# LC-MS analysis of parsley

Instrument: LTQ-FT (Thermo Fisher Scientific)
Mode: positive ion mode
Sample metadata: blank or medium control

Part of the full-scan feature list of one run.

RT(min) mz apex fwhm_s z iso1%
48.81 613.8720 4.1e3 16 - -
49.00 480.4393 4.2e3 21 - -
49.23 581.5839 6.3e3 30 - -
49.23 650.0030 6.0e3 27 - -
49.23 526.1952 5.7e3 30 - -
49.23 1381.2138 4.3e3 18 - -
49.23 613.8937 4.1e3 21 - -
49.26 249.2054 7.2e3 16 - -
49.34 650.0192 5.4e3 9 - -
49.38 526.2088 5.6e3 16 - -
49.38 581.5925 5.5e3 18 - -
49.46 649.9904 6.2e3 14 - -
49.46 526.1859 5.9e3 14 - -
49.46 613.8811 4.9e3 16 - -
49.46 480.4311 4.6e3 11 - -
49.46 690.6132 4.1e3 16 - -
49.57 581.5849 5.9e3 18 - -
49.57 650.0042 5.8e3 11 - -
49.57 480.4393 4.2e3 18 - -
49.57 1381.2173 4.1e3 28 - -
49.57 613.8923 4.1e3 32 - -
49.65 526.1799 4.9e3 23 - -
49.68 249.2059 8.9e3 66 - -
49.72 227.9828 4.7e3 12 - -
49.72 199.9879 4.5e3 9 - -
49.88 526.2056 4.7e3 14 - -
50.03 581.5763 5.7e3 41 - -
50.03 526.1795 5.6e3 18 - -
50.03 526.1877 5.4e3 18 - -
50.03 480.4320 4.5e3 23 - -
50.03 480.4257 4.3e3 18 - -
50.07 581.5616 5.6e3 11 - -
50.34 581.5864 6.5e3 35 - -
50.34 650.0064 5.9e3 30 - -
50.34 526.1985 5.6e3 51 - -
50.37 480.4425 4.2e3 78 - -
50.41 1381.2102 4.6e3 30 - -
50.45 581.6075 5.0e3 30 - -
50.45 650.0290 4.6e3 23 - -
50.49 613.8962 4.1e3 62 - -
50.49 1104.9842 4.1e3 30 - -
50.53 526.2082 5.9e3 23 - -
50.53 650.0183 5.9e3 23 - -
50.53 613.9068 4.4e3 32 - -
50.53 480.4520 4.1e3 28 - -
50.60 526.2167 4.4e3 16 - -
50.64 249.2059 7.4e3 14 - -
50.68 581.5976 6.1e3 35 - -
50.87 526.1984 6.2e3 14 - -
50.91 736.6549 4.3e3 46 - -
50.91 690.6140 4.2e3 41 - -
50.95 249.2059 8.3e3 16 - -
50.95 650.0077 6.5e3 16 - -
50.99 649.9966 6.2e3 41 - -
50.99 526.2045 5.2e3 16 - -
51.10 249.2059 8.8e3 11 1 22
51.10 581.5693 7.0e3 37 - -
51.10 480.4284 4.5e3 41 - -
51.18 287.2215 5.0e3 117 - -
51.22 526.1865 6.1e3 41 - -
51.22 613.8794 4.6e3 50 - -
51.22 1381.1837 4.5e3 34 - -
51.25 649.9886 6.1e3 37 - -
51.25 480.4326 4.4e3 18 - -
51.41 249.2060 9.4e3 21 - -
51.41 581.5562 5.5e3 16 - -
51.48 581.5925 5.7e3 16 - -
51.48 650.0066 5.6e3 30 - -
51.48 613.9000 4.1e3 14 - -
51.52 1381.2243 4.3e3 11 - -
51.64 324.2068 8.9e3 156 - -
51.64 581.5835 5.4e3 27 - -
51.67 287.2214 5.1e3 55 - -
51.71 198.1851 4.4e3 50 - -
51.75 581.5724 6.8e3 34 - -
51.75 649.9916 6.2e3 23 - -
51.79 736.6570 4.3e3 16 - -
51.83 249.2059 9.5e3 34 - -
51.86 613.8831 4.2e3 18 - -
52.13 199.9879 5.3e3 16 - -
52.17 613.8911 4.6e3 52 - -
52.21 581.5759 6.3e3 18 - -
52.21 649.9994 6.1e3 25 - -
52.21 526.1889 5.9e3 18 - -
52.24 581.5653 5.9e3 25 - -
52.24 526.1795 4.9e3 27 - -
52.32 736.6334 4.2e3 18 - -
52.40 1381.1459 4.1e3 21 - -
52.55 649.9888 5.0e3 18 - -
52.59 249.2059 9.2e3 30 - -
52.62 526.2040 6.5e3 18 - -
52.62 480.4517 4.8e3 16 - -
52.66 650.0008 5.8e3 39 - -
52.66 1381.1997 4.7e3 25 - -
52.66 736.6626 4.2e3 25 - -
52.70 581.5808 6.2e3 23 - -
52.78 526.1946 5.5e3 37 - -
52.78 480.4374 4.1e3 14 - -
52.85 249.2059 8.1e3 11 - -
52.89 649.9787 6.5e3 7 - -
52.89 526.1764 6.2e3 18 - -
52.89 613.8707 4.4e3 21 - -
52.97 581.5563 6.9e3 25 - -
52.97 649.9728 6.4e3 23 - -
52.97 613.8594 4.7e3 11 - -
52.97 480.4153 4.6e3 11 - -
52.97 736.6262 4.1e3 11 - -
53.00 526.1644 5.3e3 18 - -
53.04 249.2059 9.1e3 23 - -
53.08 581.5865 7.0e3 11 - -
53.12 650.0075 6.1e3 18 - -
53.12 526.2001 5.7e3 9 - -
53.12 224.1847 5.6e3 36 - -
53.12 613.8974 4.5e3 9 - -
53.12 690.6311 4.3e3 18 - -
53.12 736.6731 4.2e3 7 - -
53.19 207.1584 5.2e3 43 - -
53.19 216.1592 4.1e3 23 - -
53.23 207.1588 7.1e3 36 - -
53.23 392.2873 6.3e3 92 - -
53.23 526.1751 5.3e3 11 - -
53.23 581.5542 4.9e3 16 - -
53.27 1381.1583 5.0e3 29 - -
53.27 613.8706 4.4e3 30 - -
53.27 1104.9481 4.2e3 51 - -
53.31 287.2214 4.6e3 11 1 21
53.34 581.5652 5.6e3 20 - -
53.38 249.2058 9.0e3 18 - -
53.38 207.1591 7.5e3 20 - -
53.38 526.1824 4.9e3 18 - -
53.42 581.5583 6.1e3 9 - -
53.42 736.6376 4.3e3 27 - -
53.42 613.8640 4.1e3 9 - -
53.46 649.9762 5.8e3 29 - -
53.53 581.5744 6.2e3 36 - -
53.57 690.5965 4.2e3 16 - -
53.65 224.1854 6.8e3 11 - -
53.65 287.2215 4.4e3 48 - -
53.68 249.2060 8.5e3 26 1 16
53.68 526.1836 5.9e3 16 - -
53.68 613.8787 4.6e3 23 - -
53.68 690.6027 4.4e3 51 - -
53.72 649.9886 5.8e3 30 - -
53.72 480.4278 4.7e3 25 - -
53.84 324.2068 8.6e3 103 - -
53.84 480.4392 4.5e3 44 - -
53.87 581.5815 6.7e3 55 - -
53.87 526.1895 6.6e3 30 - -
53.87 649.9985 6.4e3 42 - -
53.91 480.4325 4.3e3 14 - -
53.91 736.6512 4.1e3 48 - -
54.11 581.5479 6.1e3 18 - -
54.11 526.1638 5.3e3 20 - -
54.19 613.8676 4.7e3 20 - -
54.30 581.5568 7.8e3 20 - -
54.30 224.1855 5.0e3 29 - -
54.30 1381.1384 4.5e3 20 - -
54.34 649.9772 6.1e3 20 - -
54.42 649.9923 6.0e3 14 - -
54.42 392.2873 6.0e3 48 - -
54.42 736.6536 4.7e3 11 - -
54.53 581.5911 6.5e3 9 - -
54.53 650.0092 6.1e3 30 - -
54.53 613.8986 4.6e3 27 - -
54.53 736.6786 4.3e3 16 - -
54.57 480.4436 4.5e3 27 - -
54.68 480.4324 4.3e3 57 - -
54.76 224.1856 4.3e3 21 - -
54.80 581.6011 7.1e3 16 - -
54.80 650.0224 5.9e3 14 - -
54.80 613.9115 5.2e3 23 - -
54.80 480.4557 4.9e3 25 - -
54.83 1381.2047 4.5e3 55 - -
54.83 690.6231 4.1e3 50 - -
54.91 324.2069 9.1e3 266 - -
54.95 526.1809 4.9e3 20 - -
54.99 249.2059 9.0e3 30 - -
54.99 1381.1773 4.3e3 27 - -
55.02 581.5650 4.9e3 23 - -
55.06 581.5758 6.5e3 20 - -
55.06 526.1886 5.8e3 14 - -
55.06 649.9937 5.7e3 14 - -
55.06 613.8845 4.4e3 30 - -
55.06 1104.9593 4.3e3 27 - -
55.10 224.1856 4.1e3 48 - -
55.18 392.2872 4.7e3 14 - -
55.21 736.6681 4.3e3 34 - -
55.25 526.1963 5.7e3 52 - -
55.25 650.0019 5.7e3 14 - -
55.25 613.8913 4.6e3 28 - -
55.29 650.0121 6.0e3 21 - -
55.29 526.2038 5.8e3 34 - -
55.29 613.9000 4.5e3 21 - -
55.37 581.5938 7.1e3 28 - -
55.37 650.0192 6.7e3 27 - -
55.37 480.4496 4.7e3 30 - -
55.37 1381.2322 4.6e3 23 - -
55.40 736.6813 4.2e3 23 - -
55.48 480.4410 5.1e3 14 - -
55.52 392.2874 5.6e3 28 - -
